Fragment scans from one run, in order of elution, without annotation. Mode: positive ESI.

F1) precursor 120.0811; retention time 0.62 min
96.9964 14
103.0465 5
105.0415 5
105.1128 6
120.0826 100

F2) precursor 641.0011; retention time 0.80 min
169.0122 71
179.9982 59
185.1200 39
248.9781 61
264.9213 68
265.9496 68
305.8740 46
312.9037 63
330.9504 41
346.0478 56
352.9455 56
366.8020 54
380.8187 81
392.9838 49
443.1927 54
455.9826 51
518.0004 44
518.7748 41
524.5267 93
554.7584 66
565.8594 56
602.0292 100

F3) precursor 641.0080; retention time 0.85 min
185.9670 78
207.9887 71
243.1247 51
272.0195 42
287.9528 69
295.9734 58
315.9425 67
322.8776 47
340.9662 42
392.7747 58
393.7738 40
394.9009 42
409.9317 78
418.9292 40
454.3887 67
460.1516 51
488.8662 47
490.4226 53
508.7754 96
535.7870 44
539.0177 44
550.8611 40
570.9649 49
578.9623 56
585.9164 49
601.8220 47
602.0153 100
617.9749 58

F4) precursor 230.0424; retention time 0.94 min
119.9440 46
128.9535 92
129.0994 74
167.0709 72
173.0784 100
184.0790 56
187.9432 62
206.9696 92
219.2250 59

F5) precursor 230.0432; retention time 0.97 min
162.0088 6
172.9576 8
182.9470 11
195.0654 10
211.0840 16
230.0441 100

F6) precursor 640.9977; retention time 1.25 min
202.9297 95
247.9313 68
311.9443 51
314.9211 84
418.4576 49
436.9515 86
476.0053 62
480.7737 65
487.8684 73
531.7764 84
532.7531 46
583.0398 65
601.9316 51
602.0417 100
603.1995 62
622.0428 68

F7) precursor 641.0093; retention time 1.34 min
186.9636 56
236.8300 58
271.8469 69
324.8177 89
357.7738 61
358.9394 64
382.8860 61
424.9179 75
435.1825 100
456.9822 56
494.7472 61
523.9627 44
574.8314 50
602.0151 53
638.8474 58

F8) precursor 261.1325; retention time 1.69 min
86.0967 5
132.1057 12
182.9846 4
198.1118 5
216.1156 3
242.0942 4
244.1189 3
259.0649 3
261.1324 100

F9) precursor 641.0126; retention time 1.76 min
171.9507 65
323.2273 94
330.8505 41
391.8342 41
456.9350 67
465.0620 100
470.3031 83
471.4339 54
479.9923 52
481.8048 91
521.0030 39
540.7303 54
563.0259 46
572.0819 52
580.0663 44
601.8787 48
610.8917 41
614.9315 41
615.7064 52

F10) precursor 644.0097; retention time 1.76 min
177.0102 3
246.9187 2
250.9778 2
336.7810 3
340.9547 4
372.0560 5
374.9451 3
412.0215 4
416.8225 2
473.9056 3
519.0118 4
522.0001 3
526.4164 3
527.9086 5
566.8979 5
602.0097 5
603.0121 2
623.0013 3
640.9995 18
644.0104 100

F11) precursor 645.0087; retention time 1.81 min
226.0049 51
265.1440 38
266.9136 60
278.2450 56
332.8807 47
455.0286 67
458.7110 56
476.2501 56
481.9931 44
483.6732 40
488.0363 73
539.1414 71
554.8406 51
582.0171 38
586.9177 42
630.8839 36
641.4811 100
643.0811 56

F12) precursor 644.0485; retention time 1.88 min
261.0801 40
284.9377 28
287.2401 58
393.0146 27
414.8520 33
422.9632 32
475.9791 33
486.1454 30
486.8806 35
540.0093 27
602.0255 100
616.9855 50
626.8167 35
640.9521 33
641.0092 97

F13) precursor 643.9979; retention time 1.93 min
206.9590 25
217.0896 21
246.9168 29
280.9706 22
289.9435 21
290.0056 26
290.9429 30
330.9091 24
336.1236 26
338.7625 28
353.9523 28
367.0497 20
369.9883 38
382.8405 21
414.9983 46
437.8756 37
441.1454 23
488.4249 36
495.9929 37
507.8102 21
515.8016 28
516.9360 41
556.7477 32
588.8077 32
596.6227 40
597.7281 33
598.8585 25
602.0232 100
603.0362 32
604.1038 24
606.9684 23
640.9836 28
641.0171 30
641.1539 22
641.5228 56
642.0087 21

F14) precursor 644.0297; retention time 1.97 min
129.0907 38
184.9678 25
230.9338 34
233.0377 38
270.9180 31
295.0651 49
316.7209 45
332.9427 38
351.9268 25
376.9825 35
377.3072 37
399.0728 28
405.1397 32
450.9826 59
456.7537 32
532.6788 35
538.0161 23
556.8866 23
562.0270 28
593.9866 27
602.0217 100
603.7581 34
623.9799 27
626.8666 24
636.9274 44
640.7630 39
641.0010 97
641.5079 66

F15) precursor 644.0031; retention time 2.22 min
119.0876 8
195.1450 12
213.1287 6
227.9250 6
349.9718 7
353.0159 9
372.8520 5
375.1628 9
387.0826 6
391.9998 9
407.0052 10
455.9873 5
469.0185 7
478.0411 8
514.9641 8
517.0048 5
521.0070 8
526.7499 5
542.0110 6
558.0197 5
562.0159 7
583.7361 7
592.1617 8
603.9229 6
625.8387 11
642.0040 7
644.0104 100

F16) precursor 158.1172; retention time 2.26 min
97.0667 5
106.9946 21
116.9781 9
122.1215 13
125.0060 28
128.9485 6
129.9483 7
146.9641 7
153.9538 8
158.1207 100

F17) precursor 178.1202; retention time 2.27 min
91.0518 11
106.1164 9
119.0498 24
132.0046 6
148.9563 6
153.9544 7
155.9754 5
158.9769 8
178.1227 100

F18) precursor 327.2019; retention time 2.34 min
89.0602 100
90.0643 9
133.0867 85
177.1119 43
195.1212 8
221.1405 10
239.1474 8
240.1460 5
250.1000 6
283.1708 7
327.2036 84

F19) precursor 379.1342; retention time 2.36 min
120.0825 5
133.9653 5
141.9773 7
171.1408 5
189.0477 8
219.8769 6
221.0722 12
228.2026 5
233.0690 7
238.8824 7
247.0661 7
247.1432 5
251.0908 7
261.1286 5
271.1679 5
277.1006 11
283.1922 5
299.9524 5
304.3677 7
314.0796 7
319.1306 16
320.7650 5
331.2216 10
331.8655 6
351.1724 10
353.8546 8
354.1466 5
355.1201 8
360.0664 6
363.6635 9
377.1036 12
377.1419 100
379.1342 39

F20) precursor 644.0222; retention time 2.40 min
98.9900 9
143.0797 5
175.1115 7
211.0561 5
216.0870 6
230.0139 8
233.1400 7
245.0439 7
258.1096 8
271.2016 6
282.0268 4
282.0805 7
285.0387 4
293.0097 4
311.1135 6
349.0837 9
380.1956 9
384.8263 7
415.2634 5
440.2714 5
446.0694 4
484.7111 10
548.9898 5
562.0079 8
574.9675 5
576.7868 9
585.7809 5
599.1253 5
602.0261 4
603.0346 5
605.3661 8
641.0141 10
641.5011 10
642.1032 6
644.0169 100

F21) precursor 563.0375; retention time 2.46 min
165.1397 4
179.1071 5
218.1309 5
242.9441 4
293.0164 100
294.0188 19
295.0025 5
311.0266 18
344.9951 4
365.0547 5
426.1469 5
482.0188 6
487.1581 6
513.9932 5
561.3300 5

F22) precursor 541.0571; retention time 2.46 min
156.0129 51
271.0331 100
272.0349 11
273.0273 6

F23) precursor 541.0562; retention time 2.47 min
156.0117 45
157.0138 8
271.0332 100
272.0328 13
273.0274 12

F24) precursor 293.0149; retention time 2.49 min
133.0818 8
193.1357 10
194.1422 7
208.9858 13
249.1620 9
255.2148 5
266.0636 5
274.1489 7
293.0172 100

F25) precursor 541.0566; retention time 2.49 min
156.0119 61
157.0153 7
271.0330 100
272.0342 17
273.0262 12

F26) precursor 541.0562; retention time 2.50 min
108.0435 4
156.0118 67
158.0072 7
269.1394 5
271.0315 100
272.0367 16
273.0280 8

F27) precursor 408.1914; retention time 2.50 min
121.0662 3
148.0747 3
212.9860 3
257.0945 3
273.1423 3
303.1355 3
324.9459 3
349.0739 3
349.1803 58
350.1555 3
350.1862 11
351.1930 3
361.2270 3
385.0846 2
389.1723 5
408.1942 100

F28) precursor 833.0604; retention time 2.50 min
217.0827 5
221.0347 4
221.9066 4
236.0589 5
240.0180 4
271.0313 6
293.0136 100
294.0216 13
295.0080 6
311.0260 8
312.0169 5
499.0536 4
541.7581 5
562.9949 5
563.0384 11
564.0365 7
565.0318 5
626.4920 5
664.9703 4
750.2910 4
791.1064 5

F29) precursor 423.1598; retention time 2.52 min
123.0120 5
175.1182 5
176.0710 8
189.0454 6
263.0700 7
264.1327 5
277.0870 6
298.1060 5
305.1638 5
310.9508 4
321.1216 5
337.1843 4
339.8592 7
353.0685 6
363.1630 22
364.1770 5
365.8198 6
370.9586 9
373.0814 4
377.7975 8
378.9321 4
398.2023 5
407.1800 4
408.2227 8
421.1674 100
423.1565 24

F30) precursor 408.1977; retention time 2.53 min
150.0926 13
151.0166 13
152.9751 13
162.0502 9
166.0299 10
166.0944 16
195.1010 11
204.1224 12
218.0743 10
228.9976 9
237.0591 18
247.9641 9
259.0647 13
261.1646 10
268.9693 10
272.9550 12
276.9939 12
279.0679 10
282.1084 11
318.8615 12
324.9600 10
349.1839 100
349.4232 11
350.1618 9
350.1864 8
355.7988 11
374.8450 10
382.3564 18
389.1230 14
393.1971 10
396.0148 14
398.8437 12
401.1633 10
401.9465 13
403.8502 9
404.9930 11

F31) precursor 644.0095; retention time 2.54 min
141.0564 7
168.9590 6
176.8811 9
248.9412 6
265.9431 10
333.0915 7
345.0327 7
353.1836 6
374.0418 12
379.1000 10
395.8543 7
396.1089 8
398.7935 10
407.1659 7
410.9989 7
416.9680 7
431.1607 9
438.7307 6
447.4870 12
518.1746 7
525.1305 6
529.0312 7
538.1848 7
550.9063 10
551.1987 7
564.2960 10
577.1935 9
578.0854 6
580.1371 6
588.7416 6
605.0471 7
627.8318 6
631.2782 8
640.9860 17
641.6819 11
644.0121 100

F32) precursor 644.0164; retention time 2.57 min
197.1191 6
260.8864 5
279.0297 6
281.1707 9
291.9968 5
334.2063 5
345.8455 7
362.0739 8
374.1405 5
384.2068 6
386.9134 5
408.0579 5
439.9708 6
444.0801 7
479.6639 6
479.9850 5
481.2642 19
519.5598 7
520.9477 6
524.9633 7
543.1047 5
543.8752 5
545.0988 6
545.2933 7
549.3007 7
565.2171 6
575.6432 7
577.1022 5
599.0663 5
605.1542 6
619.9843 7
624.3029 6
626.3240 5
641.0039 16
642.1842 6
644.0101 100

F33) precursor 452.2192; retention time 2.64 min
193.1199 3
239.0796 3
255.1331 3
324.0057 3
332.0667 4
393.2112 59
394.2072 7
402.6707 4
415.4008 3
443.6520 3
446.0661 3
452.2190 100

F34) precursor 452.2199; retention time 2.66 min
179.0321 6
197.0906 8
217.1004 8
246.9727 8
249.0328 12
260.9633 7
263.8974 9
288.1931 8
295.0114 9
295.0736 6
295.1699 14
298.9027 7
308.9617 9
315.1574 9
341.1627 6
346.2258 6
352.8164 6
361.0088 10
365.4213 6
368.2515 8
391.1877 7
393.2080 92
394.2243 15
429.0502 12
445.0131 15
452.2156 100

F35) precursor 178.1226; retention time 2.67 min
91.0592 12
119.0506 16
121.1023 7
132.0812 7
134.9756 7
162.9800 6
178.1205 100

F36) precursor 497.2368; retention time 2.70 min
114.9534 2
133.0990 3
148.0537 2
163.0518 3
167.9374 2
194.0927 5
234.0945 4
260.9798 3
277.0964 2
277.1901 3
287.2654 2
290.1242 3
302.1512 2
317.9636 4
319.1618 2
332.1375 2
347.0230 3
350.0672 2
370.0724 3
379.1500 3
399.1190 3
404.0970 2
408.0239 3
410.0349 4
429.6904 3
437.7979 2
451.2127 2
456.0675 3
458.9883 2
460.3534 3
472.9573 2
480.3246 2
489.1809 3
494.1687 2
495.2409 24
497.2391 100

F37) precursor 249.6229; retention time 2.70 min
117.0397 17
133.1037 15
133.9670 17
149.0604 26
151.0335 14
161.0636 24
165.1071 20
181.0408 14
189.0384 17
196.0887 18
207.0557 100
209.9324 24
218.1004 26
219.0832 18
227.1031 79
231.0528 21
231.1421 27
233.0714 38
241.1062 18

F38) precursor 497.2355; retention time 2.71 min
332.3126 4
437.2376 11
495.1643 6
495.2416 100
495.3097 4
497.2328 89

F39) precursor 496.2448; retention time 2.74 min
107.0504 3
221.9386 2
227.0977 2
254.0616 2
261.9202 2
275.1161 2
285.0632 3
319.1294 3
337.0374 2
349.1818 3
362.2096 2
388.0243 3
392.9636 2
393.2007 2
414.1190 2
421.1351 3
424.1169 2
437.1899 2
437.2335 44
438.2363 9
474.9603 2
496.2441 100

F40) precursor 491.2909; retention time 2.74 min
89.0609 39
103.0398 42
119.0691 4
131.0847 4
132.0743 4
133.0877 32
137.1400 6
138.0584 4
139.0770 5
148.0708 7
161.0395 5
163.0945 5
177.1121 17
219.1233 5
221.1411 9
235.1189 11
239.0286 4
239.1460 4
265.1730 4
279.1443 10
351.8766 6
411.2239 6
427.2491 5
431.2790 6
437.2361 33
448.8623 5
453.8890 4
457.3995 5
473.2582 100
474.2520 11
475.2659 4
491.2864 18

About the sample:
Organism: Homo sapiens
Instrument: maXis
Study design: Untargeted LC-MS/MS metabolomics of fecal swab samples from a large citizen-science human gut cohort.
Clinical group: healthy
Material: feces
Extract: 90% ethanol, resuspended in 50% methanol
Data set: AmericanGut3K dataset
